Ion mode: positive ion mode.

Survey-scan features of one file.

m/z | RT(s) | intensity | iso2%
113.964 | 344 | 6.7e1 | -
774.249 | 344 | 3.3e1 | -
285.177 | 345 | 2.6e1 | -
111.982 | 345 | 2.0e1 | -
494.118 | 345 | 1.0e1 | -
114.969 | 346 | 1.3e1 | -
141.962 | 347 | 6.0e1 | -
741.202 | 347 | 3.4e1 | -
130.970 | 348 | 6.1e1 | -
580.128 | 348 | 4.2e1 | -
114.074 | 348 | 7.7e0 | -
1123.513 | 349 | 2.0e1 | -
112.016 | 350 | 2.8e1 | -
1209.343 | 350 | 1.8e1 | -
113.966 | 351 | 8.2e1 | -
1209.169 | 354 | 1.6e1 | -
358.152 | 355 | 3.9e1 | -
114.974 | 355 | 1.9e1 | -
1209.511 | 356 | 2.1e1 | -
182.989 | 356 | 1.0e1 | -
1468.566 | 356 | 2.7e1 | -
1468.298 | 356 | 2.3e1 | -
1035.339 | 356 | 8.1e0 | -
1469.586 | 357 | 6.0e1 | -
925.331 | 357 | 1.2e1 | -
1048.291 | 357 | 3.9e1 | -
112.014 | 359 | 3.1e1 | -
745.164 | 359 | 2.9e1 | -
154.991 | 359 | 2.0e1 | -
110.017 | 360 | 2.3e1 | -
1136.961 | 361 | 1.7e1 | -
673.247 | 362 | 1.9e1 | -
469.114 | 362 | 9.0e1 | -
1048.451 | 362 | 2.7e1 | -
182.988 | 363 | 1.9e1 | -
775.215 | 363 | 8.1e1 | -
111.976 | 363 | 1.4e1 | -
154.995 | 364 | 1.9e1 | -
1497.713 | 364 | 6.1e0 | -
158.008 | 364 | 9.6e0 | -
186.959 | 365 | 5.1e1 | -
671.201 | 365 | 6.4e1 | -
117.962 | 365 | 1.0e1 | -
983.125 | 366 | 1.1e1 | -
159.967 | 366 | 1.7e1 | -
128.954 | 368 | 6.7e1 | -
629.132 | 368 | 5.8e1 | -
182.988 | 368 | 1.4e1 | -
126.957 | 368 | 1.0e1 | -
111.984 | 369 | 2.7e1 | -
342.309 | 371 | 3.6e1 | -
100.509 | 371 | 2.0e1 | -
1123.346 | 373 | 1.2e1 | -
141.961 | 373 | 5.7e1 | -
855.282 | 373 | 1.4e1 | -
112.962 | 374 | 1.5e1 | -
115.076 | 374 | 2.6e1 | -
227.025 | 375 | 2.2e1 | -
112.018 | 375 | 2.8e1 | -
113.966 | 376 | 7.4e1 | -
287.060 | 377 | 9.0e1 | -
154.993 | 377 | 2.1e1 | -
184.979 | 377 | 1.2e1 | -
399.200 | 379 | 3.8e1 | -
179.146 | 379 | 3.2e1 | -
112.011 | 379 | 3.4e1 | -
301.258 | 380 | 5.0e1 | -
463.313 | 381 | 1.9e1 | -
110.016 | 382 | 2.4e1 | -
479.161 | 383 | 3.0e1 | -
112.019 | 384 | 3.2e1 | -
111.984 | 384 | 2.3e1 | -
874.194 | 384 | 5.3e1 | -
817.225 | 384 | 2.9e1 | -
779.236 | 384 | 2.8e1 | -
154.990 | 384 | 2.5e1 | -
281.235 | 385 | 3.7e1 | -
186.965 | 386 | 5.0e1 | -
100.512 | 386 | 1.3e1 | -
555.167 | 386 | 9.1e0 | -
1462.236 | 387 | 1.6e1 | -
639.162 | 387 | 1.2e1 | -
1023.445 | 388 | 7.1e0 | -
111.988 | 388 | 2.7e1 | -
847.253 | 389 | 9.8e0 | -
110.015 | 390 | 2.6e1 | -
100.508 | 390 | 2.1e1 | -
818.261 | 390 | 5.1e0 | -
112.014 | 390 | 4.9e1 | -
111.521 | 391 | 1.1e1 | -
241.899 | 391 | 1.4e1 | -
114.989 | 391 | 5.4e0 | -
186.961 | 392 | 5.1e1 | -
169.975 | 393 | 1.8e1 | -
111.979 | 394 | 2.5e1 | -
128.952 | 395 | 6.6e1 | -
139.992 | 395 | 1.8e1 | -
114.968 | 395 | 1.1e1 | -
128.957 | 395 | 7.3e1 | -
1048.183 | 395 | 1.2e1 | -
186.965 | 396 | 5.2e1 | -
177.051 | 396 | 7.1e0 | -
100.504 | 396 | 1.6e1 | -
549.310 | 397 | 9.0e1 | -
800.292 | 397 | 4.4e1 | -
567.309 | 397 | 3.9e1 | -
171.994 | 397 | 1.9e1 | -
315.241 | 398 | 5.1e1 | -
531.273 | 398 | 1.8e1 | -
114.966 | 400 | 1.0e1 | -
111.981 | 400 | 2.9e1 | -
111.523 | 400 | 1.0e1 | -
679.232 | 400 | 5.1e0 | -
149.954 | 401 | 1.2e1 | -
1464.022 | 401 | 1.1e1 | -
143.966 | 402 | 1.6e1 | -
113.966 | 402 | 8.7e1 | -
155.001 | 402 | 1.6e1 | -
114.973 | 402 | 1.3e1 | -
112.015 | 403 | 4.0e1 | -
140.990 | 404 | 8.6e0 | -
130.969 | 404 | 8.6e1 | -
110.020 | 404 | 2.6e1 | -
100.509 | 404 | 1.6e1 | -
149.957 | 406 | 1.0e1 | -
112.518 | 406 | 5.5e0 | -
128.954 | 406 | 8.9e1 | -
143.962 | 406 | 1.5e1 | -
925.282 | 408 | 1.1e1 | -
171.998 | 408 | 1.9e1 | -
112.021 | 409 | 3.8e1 | -
142.974 | 409 | 7.1e0 | -
114.074 | 413 | 6.7e0 | -
110.016 | 414 | 2.5e1 | -
111.521 | 414 | 1.8e1 | -
112.520 | 414 | 8.1e0 | -
112.960 | 414 | 1.2e1 | -
115.964 | 415 | 2.2e1 | -
182.982 | 415 | 1.7e1 | -
126.965 | 415 | 4.5e0 | -
117.955 | 416 | 7.3e0 | -
186.964 | 417 | 5.6e1 | -
111.981 | 418 | 2.5e1 | -
100.507 | 418 | 2.2e1 | -
141.964 | 419 | 7.2e1 | -
114.989 | 419 | 8.3e0 | -
557.158 | 420 | 5.3e1 | -
599.309 | 420 | 9.2e1 | -
114.967 | 420 | 1.4e1 | -
159.966 | 420 | 1.3e1 | -
111.020 | 421 | 9.9e1 | -
497.146 | 421 | 1.1e2 | -
128.956 | 424 | 6.9e1 | -
182.979 | 424 | 1.4e1 | -
334.085 | 424 | 1.2e1 | -
714.077 | 424 | 4.6e1 | -
110.021 | 424 | 3.0e1 | -
137.986 | 425 | 7.6e0 | -
112.017 | 425 | 3.2e1 | -
199.987 | 426 | 7.1e0 | -
241.887 | 426 | 1.2e1 | -
111.512 | 426 | 9.1e0 | -
159.957 | 427 | 1.3e1 | -
475.374 | 427 | 1.2e1 | -
712.197 | 428 | 2.1e1 | -
117.940 | 428 | 7.6e0 | -
149.136 | 429 | 1.1e2 | -
257.194 | 429 | 6.5e1 | -
135.121 | 429 | 2.9e1 | -
194.577 | 429 | 8.9e0 | -
159.985 | 429 | 7.8e0 | -
266.064 | 429 | 1.1e2 | -
515.159 | 429 | 8.4e1 | -
346.264 | 429 | 8.2e1 | -
159.122 | 430 | 5.0e1 | -
387.156 | 430 | 3.7e1 | -
716.374 | 430 | 2.9e1 | -
171.109 | 430 | 2.4e1 | -
265.216 | 430 | 1.6e1 | -
125.101 | 430 | 8.1e0 | -
307.089 | 430 | 7.1e1 | -
177.134 | 430 | 6.2e1 | -
130.973 | 430 | 5.9e1 | -
505.360 | 430 | 5.9e1 | -
311.229 | 430 | 5.3e1 | -
709.374 | 430 | 3.1e1 | -
133.104 | 430 | 3.1e1 | -
167.149 | 430 | 2.6e1 | -
114.074 | 430 | 1.0e1 | -
604.479 | 430 | 7.1e0 | -
213.157 | 431 | 6.6e1 | -
497.149 | 432 | 9.8e1 | -
114.973 | 432 | 1.3e1 | -
144.981 | 433 | 7.1e0 | -
675.231 | 434 | 2.3e1 | -
111.519 | 434 | 1.3e1 | -
112.516 | 434 | 9.1e0 | -
100.014 | 434 | 5.1e0 | -
111.022 | 435 | 1.1e2 | -
141.964 | 435 | 8.4e1 | -
